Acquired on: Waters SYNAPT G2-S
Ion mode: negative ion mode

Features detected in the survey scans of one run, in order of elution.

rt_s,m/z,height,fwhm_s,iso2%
507,346.156,7.9e2,5,-
507,464.277,6.1e2,8,-
508,480.311,4.3e3,3,-
508,550.353,1.1e3,4,-
508,317.213,8.4e2,4,-
508,552.332,6.2e2,5,-
508,343.231,2.4e2,12,-
509,595.290,2.6e3,21,11
509,269.212,4.5e2,9,-
509,547.025,3.4e2,9,-
510,365.196,9.0e2,10,-
510,361.201,4.3e2,15,-
510,343.228,4.2e2,7,-
510,603.335,2.4e2,12,-
511,367.213,6.8e2,16,-
511,342.134,4.3e2,13,-
511,374.168,2.8e2,11,-
512,699.382,3.3e3,3,-
512,363.182,2.2e3,8,-
512,953.449,3.1e2,8,-
512,377.198,2.2e2,26,-
513,297.243,2.9e3,6,-
513,263.128,5.1e2,8,-
513,815.381,2.6e2,8,-
514,373.167,1.2e3,11,-
514,371.243,6.2e2,6,-
515,608.319,3.6e3,4,-
515,612.262,2.4e3,4,-
516,566.348,2.8e3,5,-
516,112.985,9.6e2,6,-
516,564.340,6.1e2,7,-
516,351.257,3.6e2,8,-
516,319.154,2.2e2,11,-
518,342.138,7.8e2,13,-
518,361.198,2.4e2,6,-
519,791.383,4.3e2,19,-
520,530.288,9.4e2,5,-
521,251.129,2.0e3,15,-
522,561.329,2.0e3,3,-
522,343.228,8.8e2,4,-
522,480.303,3.7e2,4,-
522,546.287,2.8e2,4,-
522,298.245,2.6e2,5,-
523,634.335,1.7e3,4,-
523,638.278,1.1e3,3,-
523,281.248,9.4e2,5,-
523,604.376,5.3e2,3,-
523,357.143,3.5e2,10,-
523,500.229,2.6e2,11,-
523,178.983,2.3e2,11,-
525,379.214,4.0e2,9,-
526,395.154,1.2e3,4,-
526,598.282,6.9e2,5,-
526,271.227,6.2e2,9,-
526,112.985,5.0e2,6,-
526,319.228,4.4e2,4,-
526,791.388,3.8e2,28,-
526,363.215,3.4e2,6,-
527,793.403,1.5e3,36,-
527,529.302,1.0e3,4,-
529,374.204,3.8e2,7,-
529,447.134,3.0e2,13,-
530,956.459,2.5e2,39,-
531,200.986,2.9e2,5,-
532,550.353,5.0e2,4,-
533,552.367,4.4e3,4,-
533,492.346,2.1e3,4,-
533,293.178,2.9e2,37,-
533,265.149,2.5e2,7,-
534,554.348,6.2e2,3,-
535,367.247,8.0e2,6,-
535,189.039,3.2e2,17,-
535,264.160,2.3e2,10,-
536,151.013,2.6e2,7,-
540,610.373,3.0e3,6,-
540,485.222,5.3e2,14,-
541,433.237,2.0e3,10,-
541,955.454,5.2e2,12,-
541,596.296,3.2e2,9,-
541,628.383,2.8e2,4,-
542,297.243,3.7e3,4,-
542,345.170,1.0e3,10,-
542,571.289,7.6e2,27,-
542,547.020,3.0e2,7,-
544,371.186,2.5e3,4,-
546,295.227,7.4e2,5,-
546,505.304,4.9e2,4,-
546,118.924,2.7e2,10,-
546,636.388,2.6e2,4,-
547,351.126,3.1e3,3,-
547,297.243,3.0e3,4,-
547,429.265,1.1e3,6,-
547,397.168,8.9e2,5,-
547,251.128,5.9e2,15,-
547,269.212,4.8e2,3,-
547,415.174,3.8e2,4,-
548,453.201,1.2e3,8,-
548,717.363,1.1e3,7,-
551,292.131,2.0e3,4,-
552,480.309,1.2e3,3,-
552,271.227,8.1e2,6,-
552,325.184,2.8e2,32,-
553,500.225,2.4e2,20,-
554,521.261,7.9e2,3,-
555,385.202,1.4e3,3,-
555,359.188,4.6e2,6,-
556,345.206,7.7e2,3,-
556,359.185,6.6e2,13,-
557,339.125,5.2e2,9,-
558,413.233,5.0e2,4,-
559,205.967,2.5e2,8,-
560,106.040,3.0e2,7,-
560,595.294,3.0e2,19,-
560,165.978,2.8e2,9,-
562,464.314,1.1e3,4,-
562,731.379,4.4e2,9,-
563,745.395,1.9e3,7,14
563,429.189,5.2e2,11,-
563,327.254,4.1e2,8,-
564,271.228,3.6e3,3,-
564,467.217,1.1e3,16,-
564,430.268,5.7e2,8,-
564,325.133,4.8e2,3,-
564,430.193,2.8e2,5,-
565,118.925,3.0e2,21,-
566,548.021,2.4e2,18,-
567,554.382,4.9e2,4,-
567,265.145,4.8e2,11,-
567,199.851,2.6e2,20,-
568,351.148,1.3e3,3,-
568,717.364,5.2e2,12,-
568,347.151,2.8e2,15,-
569,403.158,4.1e3,4,-
569,297.243,4.6e2,7,-
569,251.128,2.8e2,8,-
569,178.050,2.4e2,64,-
571,355.158,7.3e2,4,-
571,439.185,4.1e2,19,-
571,171.957,2.5e2,20,-
571,228.979,2.3e2,30,-
573,527.039,4.0e2,12,-
573,793.412,2.4e2,10,-
574,117.928,5.0e2,21,-
574,194.906,3.7e2,8,-
574,200.986,2.6e2,14,-
574,409.233,2.4e2,7,-
575,134.894,2.8e3,4,-
575,136.891,1.0e3,5,-
575,377.198,8.5e2,5,-
575,419.206,7.0e2,4,-
575,429.192,5.4e2,6,-
575,689.331,4.8e2,8,-
575,330.176,4.3e2,10,-
575,401.158,3.9e2,7,-
575,551.249,3.1e2,6,-
575,249.078,2.8e2,8,-
576,349.001,5.2e2,16,-
576,429.266,4.1e2,5,-
576,371.126,2.5e2,22,-
577,457.231,3.8e2,8,-
577,725.423,2.7e2,8,-
578,183.950,3.0e2,16,-
581,413.269,2.8e3,5,-
581,369.173,2.8e2,12,-
582,405.175,7.0e2,7,-
582,457.319,4.9e2,5,-
584,367.159,2.6e3,8,6
584,498.931,3.7e2,10,-
584,299.260,3.7e2,4,-
584,375.187,2.9e2,13,-
584,165.978,2.7e2,7,-
585,352.224,2.2e2,12,-
586,189.039,4.2e2,13,-
587,547.017,7.1e2,56,-
587,487.233,2.7e2,7,-
587,563.013,2.4e2,19,-
588,571.293,3.1e2,7,-
590,525.035,2.3e3,67,-
590,431.191,6.7e2,12,-
590,171.958,2.9e2,6,-
591,383.189,6.5e2,22,-
591,431.194,5.6e2,17,-
591,269.045,5.4e2,33,-
591,265.108,4.6e2,15,-
591,488.243,2.3e2,6,-
592,136.893,3.0e2,5,-
592,485.350,2.2e2,5,-
595,256.845,2.8e2,13,-
596,301.157,4.0e3,32,-
596,369.145,5.5e2,26,-
596,118.925,3.6e2,15,-
596,415.250,2.9e2,14,-
596,112.985,2.9e2,10,-
596,578.984,2.2e2,11,-
597,353.164,3.3e3,4,-
597,365.233,1.1e3,8,-
597,383.153,7.6e2,3,-
597,526.038,5.7e2,36,-
597,117.928,5.1e2,38,-
597,473.183,4.3e2,16,-
597,339.199,4.2e2,9,-
597,299.259,4.1e2,7,-
597,435.206,3.0e2,6,-
597,375.183,2.7e2,31,-
598,541.029,6.7e2,27,-
598,347.186,6.3e2,7,-
598,562.992,4.3e2,38,-
598,101.933,2.5e2,10,-
599,451.201,2.0e3,12,-
599,251.129,2.3e2,26,-
600,379.179,4.1e3,4,-
600,349.236,2.5e3,4,-
600,134.894,1.8e3,34,-
600,409.169,7.9e2,4,-
600,136.891,6.9e2,30,-
600,437.220,4.1e2,11,-
600,200.986,3.5e2,11,-
600,489.159,3.3e2,3,-
600,237.117,2.9e2,6,-
600,429.263,2.7e2,6,-
601,409.236,2.9e2,13,-
602,116.928,3.2e3,87,-
603,145.051,2.5e2,23,-
604,407.189,1.1e3,4,-
604,279.126,3.5e2,7,-
606,285.116,5.6e2,10,-
606,557.010,2.3e2,34,-
607,216.853,8.8e2,49,-
608,141.939,3.7e2,41,-
608,168.989,3.3e2,18,-
609,369.174,2.7e3,5,-
609,100.933,9.4e2,67,-
610,199.851,3.6e2,12,-
610,206.965,3.5e2,6,-
610,201.857,2.6e2,11,-
611,200.858,7.6e2,33,-
611,222.841,2.8e2,22,-
612,435.209,4.5e2,9,-
612,131.036,3.3e2,22,-
614,182.950,3.5e3,53,-
615,140.939,1.6e3,39,-
617,263.059,4.7e2,8,-
617,217.854,3.3e2,32,-
617,180.955,3.0e2,15,-
617,303.160,2.4e2,13,-
618,489.238,6.5e2,19,-
618,395.189,4.6e2,6,-
618,256.846,2.8e2,5,-
619,488.241,1.7e3,27,-
619,669.458,6.9e2,5,-
619,609.143,2.7e2,31,-
621,509.220,1.5e3,22,-
621,144.923,5.6e2,48,-
621,587.162,5.6e2,19,-
621,453.397,2.5e2,6,-
622,571.292,3.6e2,33,-
622,198.945,2.7e2,22,-
623,205.966,8.9e2,58,-
623,238.835,4.2e2,22,-
623,109.933,3.6e2,38,-
624,153.019,3.5e2,28,-
625,525.194,6.6e2,29,-
625,283.111,4.0e2,8,-
625,437.217,3.1e2,17,-
625,228.980,2.6e2,11,-
626,327.126,3.0e2,10,-
628,183.950,6.0e2,43,-
628,353.143,4.4e2,16,-
628,117.928,4.2e2,14,-
628,141.923,3.4e2,13,-
628,548.019,2.2e2,12,-
629,385.162,3.9e2,8,-
629,251.131,2.6e2,13,-
630,657.343,6.9e2,6,-
630,563.001,2.8e2,7,-
630,402.154,2.3e2,11,-
631,423.190,7.9e2,12,-
631,562.991,2.7e2,14,-
631,568.333,2.6e2,27,-
631,588.165,2.5e2,31,-
632,609.151,2.3e2,7,-
633,166.956,2.3e2,13,-
633,379.160,2.3e2,21,-
634,191.951,3.9e2,17,-
634,131.037,2.4e2,9,-
635,489.244,4.8e2,4,-
635,238.834,3.3e2,14,-
635,232.977,2.2e2,24,-
636,200.986,4.2e2,9,-
636,171.957,3.6e2,9,-
637,547.015,5.4e2,21,-
637,180.972,2.4e2,9,-
637,489.230,2.3e2,13,-
639,409.310,1.2e3,4,-
639,381.194,1.1e3,6,-
639,409.204,9.4e2,5,-
639,283.263,8.4e2,6,-
639,437.223,4.2e2,6,-
639,423.194,3.7e2,4,-
640,130.041,4.8e2,8,-
640,433.235,2.6e2,19,-
641,836.582,6.4e2,37,16
641,135.970,3.2e2,16,-
641,120.056,3.1e2,8,-
641,244.976,2.5e2,5,-
642,197.950,3.6e2,16,-
642,131.035,2.8e2,7,-
642,198.945,2.4e2,6,-
645,509.221,5.3e2,5,-
647,467.282,4.9e2,9,-
647,557.007,4.1e2,40,-
648,309.101,5.3e2,16,-
650,365.072,6.0e2,7,-
650,371.161,5.5e2,10,-
650,553.288,2.6e2,5,-
651,333.135,1.5e3,8,-
651,350.126,2.7e2,7,-
651,667.516,2.6e2,8,-
652,405.065,3.4e2,6,-
653,437.205,4.2e2,16,-
653,353.144,3.8e2,16,-
653,323.105,3.5e2,8,-
653,238.836,2.7e2,35,-
653,124.944,2.5e2,14,-
654,309.103,5.9e2,5,-
654,437.212,2.8e2,20,-
655,509.216,2.4e2,10,-
657,168.990,3.3e2,11,-
657,283.137,3.3e2,16,-
661,547.017,4.2e2,44,-
662,307.158,3.3e2,7,-
662,422.983,3.0e2,26,-
664,837.586,2.6e2,28,-
664,187.097,2.4e2,28,-
665,545.315,3.6e2,17,-
666,200.995,3.2e2,8,-
667,125.928,4.4e2,24,-
668,920.593,3.0e2,5,-
668,197.949,2.7e2,22,-
668,232.978,2.4e2,15,-
668,155.036,2.3e2,16,-
669,377.162,6.0e2,11,-
669,353.141,4.2e2,18,-
669,312.176,3.5e2,6,-
672,269.046,2.7e2,9,-
673,279.163,3.2e3,12,-
673,319.160,3.4e2,7,-
676,269.044,2.6e2,8,-
676,301.158,2.5e2,12,-
677,248.960,2.9e2,35,-
678,381.170,2.8e2,12,-
678,124.944,2.6e2,14,-
680,904.599,3.2e2,6,-
681,106.040,3.4e2,18,-
683,183.012,2.3e2,24,-
684,131.036,4.6e2,9,-
684,421.186,3.5e2,9,-
684,180.972,2.9e2,18,-
684,121.029,2.4e2,31,-
685,397.332,5.6e2,4,-
685,299.146,3.9e2,11,-
685,309.153,3.2e2,21,-
687,356.162,3.3e2,4,-
687,269.046,3.0e2,16,-
690,349.003,3.1e2,12,-
691,397.226,3.7e3,9,-
691,116.025,2.5e2,9,-
694,321.174,1.7e3,13,-
694,155.036,2.3e2,9,-
695,323.189,9.8e2,9,-
695,505.192,2.4e2,6,-
696,361.167,1.0e3,9,-
696,489.215,7.5e2,7,-
696,399.193,3.7e2,10,-
697,377.142,3.7e2,11,-
698,441.254,1.9e3,11,-
698,481.300,2.6e2,9,-
699,295.176,1.2e3,11,-
699,280.974,3.5e2,29,-
699,120.056,3.2e2,60,-
699,218.988,2.8e2,10,-
700,200.987,3.6e2,8,-
700,218.985,2.6e2,18,-
700,541.031,2.5e2,30,-
702,157.052,2.7e2,24,-
702,836.582,2.4e2,10,-
705,485.281,1.1e3,9,-
705,529.307,6.5e2,9,-
705,411.351,3.2e2,8,-
706,187.098,2.7e2,29,-
707,367.218,6.0e2,9,-
707,106.041,3.9e2,11,-
707,573.334,2.8e2,10,-
708,313.165,8.1e2,18,-
709,640.627,3.4e2,7,-
709,417.184,3.0e2,22,-
709,204.030,2.9e2,10,-
710,109.934,4.8e2,9,-
711,205.967,5.0e2,10,-
712,379.157,9.5e2,21,-
